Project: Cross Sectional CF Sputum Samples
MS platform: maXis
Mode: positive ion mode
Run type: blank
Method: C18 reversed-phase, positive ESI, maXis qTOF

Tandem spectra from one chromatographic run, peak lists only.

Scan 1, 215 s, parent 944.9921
120.0515|0.769
144.0363|0.846
168.0151|0.877
233.1078|0.554
281.1020|1.000
330.1870|0.738
432.9615|0.615
453.0020|0.508
464.9224|0.692
485.1599|0.523
515.8931|0.738
520.7675|0.477
533.9974|0.753
541.9789|0.431
557.9316|0.446
588.0748|0.815
604.3016|0.677
607.8491|0.708
610.7000|0.569
632.8118|0.615
637.6870|0.569
659.1901|0.508
661.0594|0.708
700.8694|0.600
701.9434|0.584
710.8460|0.615
720.8345|0.815
740.9825|0.477
754.3649|0.738
762.5551|0.461
765.6213|0.615
800.5090|0.508
819.8260|0.446
868.7858|0.923
916.9490|0.508
934.8292|0.523

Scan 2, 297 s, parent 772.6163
70.9103|0.092
134.9700|0.119
140.0269|0.117
150.9860|0.088
184.0512|1.000
185.0537|0.226
196.8421|0.084
199.9983|0.107
252.9488|0.073
257.1206|0.100
271.2208|0.090
291.2788|0.088
297.8641|0.140
326.1212|0.090
410.7996|0.096
456.8437|0.121
457.3027|0.090
477.7491|0.086
501.1183|0.077
559.9056|0.079
567.0690|0.080
591.0869|0.075
592.7217|0.082
600.9583|0.086
602.0407|0.140
631.6074|0.102
646.7601|0.077
656.9108|0.075
657.5734|0.079
672.7953|0.102
710.5947|0.138
711.0530|0.084
725.9193|0.126
735.1878|0.130
770.5745|0.079
772.6185|0.251

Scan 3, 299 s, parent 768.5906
134.9699|0.088
149.1081|0.091
153.1386|0.102
172.0491|0.132
184.0502|1.000
184.0810|0.127
185.0544|0.071
227.0045|0.118
237.1348|0.074
306.7473|0.073
306.8065|0.091
313.2613|0.081
316.7651|0.076
335.1619|0.071
349.9785|0.074
452.2069|0.081
452.9174|0.081
467.1884|0.088
515.1484|0.074
518.7462|0.088
554.9820|0.093
578.5097|0.086
585.5012|0.102
586.9569|0.083
589.9805|0.073
591.8458|0.083
601.0459|0.074
616.9106|0.074
656.9616|0.076
669.5866|0.083
671.1925|0.078
692.9870|0.076
700.7694|0.080
709.5101|0.184
711.4981|0.103
749.9380|0.074

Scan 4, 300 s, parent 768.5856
104.9622|0.116
120.0558|0.123
123.0880|0.121
134.9758|0.133
146.9574|0.149
167.0577|0.177
173.8874|0.107
184.0516|1.000
184.0847|0.158
194.9834|0.100
201.8922|0.121
231.0422|0.102
246.1120|0.149
265.0938|0.146
270.8018|0.114
272.1153|0.100
331.1703|0.102
339.2725|0.102
391.9030|0.142
457.2515|0.126
478.9489|0.146
482.8463|0.144
484.2670|0.121
498.9398|0.156
558.9980|0.116
563.1464|0.123
576.7097|0.112
577.5169|0.226
578.5119|0.114
579.5243|0.102
590.6566|0.149
596.8909|0.109
611.2110|0.121
709.5253|0.126
715.0126|0.121
746.6371|0.102

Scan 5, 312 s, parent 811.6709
103.0155|0.134
138.0247|0.109
146.9526|0.091
154.0603|0.123
173.0549|0.152
183.0422|0.082
184.0502|1.000
185.0544|0.128
207.0463|0.091
207.9783|0.385
218.0542|0.148
220.1170|0.089
249.9066|0.097
276.1938|0.111
304.9601|0.099
307.2697|0.177
324.7583|0.086
325.2600|0.093
341.1096|0.167
344.9314|0.113
361.2248|0.109
425.0762|0.089
443.1259|0.156
513.0749|0.082
521.0352|0.095
524.6307|0.109
551.2557|0.105
564.1281|0.093
579.0609|0.082
605.5549|0.109
622.7803|0.136
624.6719|0.093
629.5555|0.101
646.2545|0.105
710.5227|0.134
726.4922|0.084

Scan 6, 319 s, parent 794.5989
86.0635|0.141
117.0679|0.139
147.0876|0.135
176.0491|0.122
178.9895|0.098
184.0507|1.000
185.0530|0.122
194.9803|0.125
258.8000|0.129
268.2656|0.125
284.0930|0.122
308.0298|0.139
335.9228|0.116
338.0906|0.093
352.2778|0.100
364.0564|0.154
458.2381|0.112
488.6602|0.110
489.2581|0.118
528.3024|0.098
560.1028|0.093
573.9725|0.100
589.5609|0.135
591.0720|0.122
603.5548|0.112
604.5207|0.199
605.4741|0.098
605.5391|0.375
606.5493|0.344
607.5563|0.095
611.5418|0.143
639.0126|0.102
656.5741|0.093
747.4791|0.093
748.1205|0.122
794.5949|0.160

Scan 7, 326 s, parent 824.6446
116.8916|0.152
162.8824|0.110
167.0551|0.185
184.0499|1.000
184.1036|0.130
188.0060|0.115
246.1089|0.170
262.2497|0.172
264.2529|0.130
279.0990|0.117
303.1679|0.120
329.0825|0.140
348.0732|0.120
366.1229|0.130
432.6885|0.145
447.2701|0.122
472.6829|0.125
485.3526|0.117
489.1395|0.140
497.0811|0.142
500.8867|0.122
512.8003|0.117
523.2701|0.110
532.0056|0.125
568.2339|0.122
674.1829|0.115
707.6854|0.117
709.4898|0.165
717.0074|0.127
761.5399|0.175
762.5331|0.145
768.5782|0.227
769.5951|0.112
794.9281|0.130
820.5319|0.152
822.6236|0.115

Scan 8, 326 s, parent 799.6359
86.0614|0.116
146.9526|0.087
173.0546|0.086
176.0413|0.072
184.0508|1.000
185.0550|0.144
186.0565|0.071
189.0625|0.065
194.9785|0.102
219.1564|0.218
220.1554|0.170
221.1595|0.113
281.8224|0.078
337.0388|0.067
351.9524|0.078
379.0233|0.074
432.6909|0.078
449.7920|0.076
475.1367|0.076
516.1686|0.076
525.9338|0.071
537.2455|0.089
539.9999|0.067
591.1495|0.072
605.5576|0.069
687.0080|0.067
705.7776|0.069
713.4614|0.071
730.7313|0.075
735.5110|0.089
742.5848|0.079
748.4688|0.069
796.6154|0.172
797.5164|0.149
797.6326|0.121
799.6384|0.080

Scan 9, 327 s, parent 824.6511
70.9940|0.142
100.9092|0.170
120.9618|0.119
140.8752|0.127
146.9671|0.127
184.0500|1.000
184.8544|0.139
185.0544|0.200
186.0592|0.139
291.1431|0.104
323.9814|0.111
344.8946|0.132
345.9477|0.154
377.9328|0.129
409.2579|0.119
429.8689|0.144
482.8552|0.139
483.7817|0.137
494.9870|0.114
497.2320|0.114
524.0665|0.109
551.0876|0.165
574.9497|0.104
578.5159|0.109
622.7707|0.109
628.5386|0.124
636.1971|0.122
638.5565|0.119
659.0423|0.122
682.6176|0.134
719.0212|0.124
761.5566|0.157
768.5840|0.306
769.6014|0.210
821.6315|0.187
822.4840|0.139

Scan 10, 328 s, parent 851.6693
54.0585|0.147
129.0713|0.179
150.9860|0.199
184.0487|1.000
212.0223|0.155
231.0876|0.164
351.7997|0.117
366.1269|0.135
409.2177|0.129
415.0372|0.120
419.0930|0.120
438.0437|0.211
561.8030|0.138
569.1965|0.111
573.2159|0.126
575.0339|0.117
583.0480|0.114
603.5391|0.135
610.8329|0.114
658.2617|0.158
661.7448|0.158
718.8187|0.120
736.5144|0.126
741.1343|0.167
768.5837|0.129
788.5518|0.117
790.5068|0.120
791.5187|0.164
793.4719|0.117
794.5865|0.191
795.0237|0.123
804.0510|0.173
807.9901|0.120
849.6580|0.176
850.0272|0.273
850.0751|0.152

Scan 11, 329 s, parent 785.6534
109.0702|0.080
134.9711|0.075
152.0777|0.067
184.0504|1.000
185.0553|0.213
219.1518|0.073
220.0818|0.054
221.1597|0.063
263.0296|0.063
265.2346|0.103
319.1297|0.062
338.2665|0.059
339.2838|0.054
340.2842|0.055
361.2742|0.055
388.7651|0.057
388.8279|0.063
389.3023|0.055
393.2859|0.055
395.7419|0.055
400.9715|0.054
421.2734|0.054
430.6897|0.075
459.2563|0.056
462.7777|0.056
501.8531|0.056
565.0591|0.059
570.3261|0.075
591.0389|0.055
603.5258|0.142
605.5501|0.091
611.1771|0.056
624.5284|0.060
652.9481|0.056
655.1901|0.054
725.5234|0.074

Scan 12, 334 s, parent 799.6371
61.9064|0.065
149.1130|0.055
159.1761|0.069
173.1148|0.060
184.0499|1.000
185.0516|0.176
186.0511|0.069
189.0434|0.053
194.9787|0.049
195.9894|0.062
219.1555|0.179
220.1546|0.085
231.1510|0.057
274.0800|0.058
297.1371|0.069
333.9874|0.052
337.2543|0.052
339.3312|0.071
369.0464|0.049
448.1494|0.050
461.0001|0.053
521.8842|0.060
522.9156|0.060
594.1163|0.069
619.2335|0.062
622.6367|0.058
683.5008|0.051
701.2380|0.071
713.0793|0.058
742.5853|0.076
745.5677|0.051
768.5941|0.067
795.5954|0.053
796.6227|0.072
797.5423|0.071
797.6091|0.113

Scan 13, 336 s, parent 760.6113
95.0478|0.123
124.9680|0.083
134.9676|0.100
140.0386|0.096
143.8955|0.120
146.9550|0.085
162.9306|0.106
169.0423|0.096
184.0499|1.000
185.0587|0.208
186.0505|0.098
203.0464|0.106
254.8082|0.098
321.8949|0.073
324.9732|0.083
338.2662|0.103
339.2910|0.098
340.2729|0.138
371.1728|0.078
384.7106|0.080
399.8652|0.071
416.8696|0.091
423.2174|0.111
429.0283|0.091
466.9907|0.073
484.7396|0.070
526.9189|0.091
530.8002|0.078
531.9276|0.091
577.5099|0.108
617.5804|0.075
619.5598|0.078
621.8331|0.081
642.9889|0.101
670.1679|0.071
749.0453|0.093

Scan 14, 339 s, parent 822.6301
80.9587|0.081
86.0615|0.113
92.9981|0.113
171.0883|0.076
172.0049|0.064
184.0498|1.000
185.0572|0.233
215.0293|0.147
221.9942|0.069
255.0369|0.071
274.0802|0.064
292.0973|0.088
337.2618|0.108
363.2758|0.099
377.1373|0.108
422.0735|0.079
465.2186|0.093
509.1832|0.078
523.2297|0.074
525.0593|0.081
546.9565|0.081
556.0601|0.064
586.0137|0.096
588.7021|0.064
589.2376|0.091
613.8782|0.115
614.8735|0.071
629.6159|0.074
638.5562|0.076
709.5110|0.086
761.5575|0.153
767.8016|0.113
768.5864|0.110
794.6037|0.118
820.5383|0.076
822.6248|0.164

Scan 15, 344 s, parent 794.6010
85.0936|0.047
86.0566|0.049
97.0650|0.057
112.0412|0.056
120.9333|0.046
124.0915|0.045
146.9523|0.113
146.9719|0.054
161.1664|0.045
164.9698|0.055
184.0508|1.000
185.0519|0.141
186.0564|0.057
194.9815|0.092
246.0495|0.054
263.1422|0.049
265.2391|0.065
339.2770|0.052
342.2891|0.058
405.2738|0.050
536.3942|0.048
563.5237|0.051
589.5591|0.069
590.5450|0.081
602.2550|0.049
603.5358|0.109
604.5416|0.100
605.5483|0.137
606.5526|0.128
606.6219|0.048
607.5515|0.057
611.5380|0.052
735.5251|0.107
736.5234|0.139
737.5365|0.078
794.6066|0.118

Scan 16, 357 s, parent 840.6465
112.0561|0.107
146.9500|0.157
154.0037|0.117
183.8907|0.122
184.0494|1.000
204.0593|0.134
207.9774|0.165
226.9299|0.129
244.0767|0.143
269.0547|0.117
270.9592|0.122
277.0472|0.165
297.9536|0.117
328.2108|0.105
331.8802|0.126
401.2185|0.150
464.3702|0.122
472.0398|0.112
578.1102|0.124
579.5139|0.138
607.5804|0.198
641.5237|0.117
653.5748|0.122
655.3787|0.117
655.5673|0.160
655.6180|0.134
656.5765|0.110
657.5715|0.110
660.2019|0.131
751.5294|0.143
768.5798|0.148
778.5475|0.138
785.5521|0.115
798.7113|0.117
833.6335|0.179
838.6660|0.107

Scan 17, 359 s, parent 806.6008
86.0577|0.116
106.8573|0.107
126.0195|0.093
128.0905|0.119
134.9746|0.110
146.9466|0.085
161.1034|0.123
162.0385|0.089
184.0507|1.000
185.0508|0.133
207.9756|0.141
219.1541|0.263
304.2906|0.110
333.1596|0.094
361.2533|0.093
362.2761|0.164
387.2730|0.110
446.3311|0.198
451.2099|0.096
524.5899|0.114
545.0471|0.100
578.5064|0.098
589.5558|0.103
590.5506|0.084
605.5601|0.103
605.5969|0.126
617.5331|0.089
627.5349|0.130
628.5187|0.103
663.6279|0.087
676.4458|0.103
685.1858|0.112
739.5278|0.085
748.5670|0.128
794.6314|0.084
802.6593|0.089

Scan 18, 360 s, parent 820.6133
113.0981|0.049
126.0194|0.064
133.9944|0.075
146.9546|0.061
160.0602|0.058
168.0098|0.060
170.0986|0.049
184.0505|1.000
185.0508|0.069
186.0571|0.062
198.9570|0.069
219.1475|0.051
244.9778|0.065
289.0638|0.055
339.2723|0.047
365.9287|0.061
491.9086|0.049
496.2523|0.056
502.0260|0.054
551.5448|0.051
591.9325|0.068
630.5482|0.054
635.5267|0.049
636.5308|0.047
637.5309|0.069
734.5458|0.047
759.5412|0.148
760.5386|0.066
761.5323|0.114
762.5436|0.046
763.5461|0.048
763.5980|0.056
767.5692|0.062
768.6270|0.047
818.4963|0.048
818.6002|0.111

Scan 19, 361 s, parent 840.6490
86.0577|0.140
97.0670|0.116
125.9704|0.127
143.8383|0.140
146.9535|0.110
149.8228|0.116
184.0505|1.000
185.0606|0.138
198.0266|0.105
202.8398|0.134
237.9408|0.123
287.0329|0.140
301.1189|0.123
311.2801|0.127
313.2685|0.151
356.0484|0.125
371.0658|0.132
432.2092|0.112
434.3444|0.169
466.9477|0.143
487.2686|0.107
497.1301|0.110
578.5113|0.112
605.5237|0.107
655.5601|0.397
656.5710|0.217
658.5526|0.110
674.7202|0.110
683.5374|0.114
711.4932|0.125
770.5692|0.118
775.5104|0.125
778.5914|0.149
795.5901|0.123
837.6111|0.164
840.6532|0.140

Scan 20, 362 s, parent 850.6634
76.0741|0.088
86.0577|0.079
124.9704|0.067
136.9174|0.085
136.9709|0.080
138.0248|0.067
146.9575|0.142
150.0834|0.093
183.1903|0.074
184.0501|1.000
185.0523|0.081
186.0684|0.074
197.0570|0.066
233.0078|0.072
483.2355|0.067
490.3497|0.066
526.7459|0.069
589.5453|0.114
592.5476|0.072
600.5444|0.072
606.5514|0.089
615.4996|0.081
684.8322|0.069
735.5352|0.093
737.5292|0.079
769.7307|0.075
788.5550|0.141
793.5145|0.091
794.5855|0.123
795.6120|0.094
807.5159|0.079
809.5792|0.066
847.0048|0.080
847.6337|0.074
848.6423|0.132
850.6560|0.142

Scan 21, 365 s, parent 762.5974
65.0648|0.046
86.0688|0.045
134.8221|0.052
144.9804|0.035
146.9550|0.041
150.9853|0.039
160.9621|0.039
162.0233|0.041
169.1458|0.049
175.0350|0.044
184.0492|1.000
185.0549|0.110
186.0456|0.038
189.0871|0.051
221.1181|0.039
265.2362|0.050
266.2441|0.048
270.9457|0.034
276.1838|0.034
326.2575|0.036
331.0256|0.038
339.3274|0.049
386.0610|0.034
406.3031|0.044
424.3633|0.041
517.8817|0.042
535.0176|0.040
542.3445|0.039
577.5182|0.188
578.5109|0.053
579.5410|0.034
641.5229|0.041
707.5357|0.042
723.0350|0.035
758.5584|0.039
760.6102|0.075

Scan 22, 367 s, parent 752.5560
48.9306|0.091
53.9503|0.075
91.0123|0.090
93.0364|0.085
106.9272|0.081
107.0535|0.129
122.9556|0.087
126.9766|0.098
149.1057|0.090
153.1386|0.091
161.1059|0.087
163.9815|0.124
176.9684|0.091
184.0490|1.000
185.0523|0.401
186.0575|0.214
187.0612|0.077
191.1541|0.109
239.2212|0.096
263.7425|0.090
269.1326|0.085
307.2824|0.207
337.2213|0.091
339.2767|0.107
341.2968|0.090
361.2620|0.124
362.2649|0.103
363.2759|0.143
399.2970|0.097
418.3037|0.107
425.2935|0.075
541.7289|0.088
577.5107|0.201
578.5153|0.226
615.5772|0.100
713.4932|0.075

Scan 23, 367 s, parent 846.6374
44.9911|0.120
86.0627|0.115
111.0834|0.078
119.9752|0.083
146.9604|0.118
173.0991|0.093
184.0516|1.000
185.0532|0.073
186.0375|0.072
198.9593|0.103
219.1569|0.075
221.1595|0.107
249.2314|0.088
277.1296|0.115
303.9749|0.073
309.2383|0.095
346.9540|0.103
366.1343|0.087
383.1097|0.077
421.2240|0.080
421.2689|0.082
466.5226|0.083
554.3452|0.072
639.5657|0.075
660.5944|0.072
662.6058|0.122
663.5561|0.075
690.7437|0.077
785.5297|0.082
785.6235|0.077
786.5519|0.087
792.5310|0.090
794.6227|0.110
807.9969|0.073
844.6281|0.092
846.6347|0.118

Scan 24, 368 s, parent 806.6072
86.0550|0.121
146.9565|0.208
164.0009|0.135
164.9674|0.110
184.0494|1.000
186.0527|0.127
219.1500|0.144
220.1525|0.121
221.1596|0.104
270.9524|0.108
337.2613|0.110
341.2970|0.108
352.2772|0.113
361.2596|0.358
361.3321|0.154
362.2623|0.129
364.3033|0.123
370.1578|0.146
387.2769|0.113
389.3041|0.181
390.3041|0.148
390.8020|0.127
463.2396|0.113
500.3443|0.113
502.3964|0.108
577.5410|0.115
606.6541|0.133
627.5248|0.265
675.3244|0.108
683.5217|0.108
691.8365|0.117
735.5269|0.158
746.5920|0.117
748.6161|0.150
751.5139|0.185
762.5335|0.148

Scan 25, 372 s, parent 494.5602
113.8461|0.036
132.0934|0.046
140.0342|0.044
141.9631|0.038
195.7782|0.030
215.1082|0.062
234.7471|0.020
242.2673|0.063
243.9184|0.032
254.1648|0.028
256.2737|0.034
270.3019|0.075
271.3096|0.027
295.1601|0.040
307.0926|0.030
337.0978|0.026
346.1108|0.037
363.2307|0.036
376.1345|0.027
376.2502|0.031
382.6708|0.025
419.1953|0.044
429.2926|0.025
430.8922|0.052
431.1358|0.031
440.4858|0.029
449.7211|0.021
455.9609|0.037
470.7149|0.024
474.9729|0.028
477.2806|0.032
489.2679|0.047
489.6813|0.023
492.5427|0.042
494.5607|1.000

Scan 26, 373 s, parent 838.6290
86.0617|0.062
98.9492|0.081
103.9077|0.071
124.9705|0.116
146.9584|0.142
157.0736|0.065
164.1234|0.071
184.0499|1.000
185.0502|0.110
207.9746|0.065
217.1952|0.061
291.1401|0.067
303.1200|0.067
337.2621|0.076
346.0146|0.076
354.2841|0.055
360.1720|0.059
388.3423|0.065
522.6119|0.067
573.3405|0.061
577.5143|0.118
631.5579|0.072
652.5928|0.096
653.5554|0.100
655.5603|0.084
709.4996|0.089
768.5842|0.103
769.5934|0.076
776.5799|0.109
777.5787|0.109
820.6357|0.056
834.7849|0.057
835.6597|0.086
836.5355|0.062
836.6054|0.068
836.6429|0.103

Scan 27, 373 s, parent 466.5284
85.0645|0.062
122.8656|0.045
123.0843|0.087
123.1368|0.031
171.1224|0.052
176.0417|0.063
177.0747|0.067
184.0501|0.045
187.1270|0.060
191.8315|0.063
203.0554|0.046
203.0753|0.027
209.0658|0.044
209.0974|0.058
214.2243|0.055
215.0150|0.057
242.2640|0.138
259.1559|0.066
268.2794|0.036
270.3152|0.068
321.2255|0.044
365.8995|0.054
369.1962|0.045
385.7534|0.046
425.1347|0.027
429.3094|0.050
438.8063|0.036
462.0390|0.029
462.8512|0.050
464.5164|0.085
464.7135|0.028
466.5282|1.000

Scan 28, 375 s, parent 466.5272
134.9724|0.031
150.9885|0.044
177.0956|0.037
203.0495|0.041
214.2022|0.042
217.0779|0.044
242.2684|0.063
283.1694|0.027
293.2163|0.044
309.3506|0.041
319.2115|0.031
339.2469|0.035
360.1756|0.030
382.2158|0.020
388.2407|0.031
391.8051|0.025
399.9651|0.041
425.1751|0.031
426.2293|0.021
450.1721|0.033
460.2667|0.029
460.7658|0.018
463.2998|0.035
464.2888|0.026
464.9187|0.025
466.5279|1.000

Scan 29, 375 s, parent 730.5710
85.0608|0.059
95.0497|0.052
96.0529|0.049
97.0279|0.046
97.0456|0.073
98.9512|0.061
109.0641|0.047
111.0490|0.058
123.0925|0.045
125.1016|0.047
135.0902|0.057
165.1361|0.053
184.0495|0.257
185.0535|0.090
208.0864|0.063
219.1585|0.075
248.2565|0.060
256.1113|0.051
264.2435|0.049
265.2354|0.080
289.2705|0.047
305.2627|0.054
307.2859|0.052
309.2950|0.048
320.3101|0.063
337.2607|0.060
337.7258|0.051
338.2996|0.043
339.2762|1.000
340.2778|0.200
392.2844|0.198
466.3284|0.070
467.2065|0.045
589.5486|0.172
590.5506|0.077
591.5598|0.077

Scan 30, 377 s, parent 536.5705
140.1139|0.099
149.1007|0.091
203.0378|0.095
224.0426|0.076
265.0937|0.144
269.9909|0.078
270.3013|0.103
274.0831|0.111
274.9824|0.101
281.2819|0.097
282.2662|0.045
283.2626|0.157
284.2735|0.111
295.1356|0.095
297.8399|0.097
299.0453|0.058
299.1829|0.115
299.2757|0.078
302.2996|0.091
311.2762|0.076
357.2194|0.056
368.8056|0.076
438.3221|0.099
478.5529|0.115
520.5703|0.087
532.9870|0.047
533.3641|0.087
536.5735|1.000
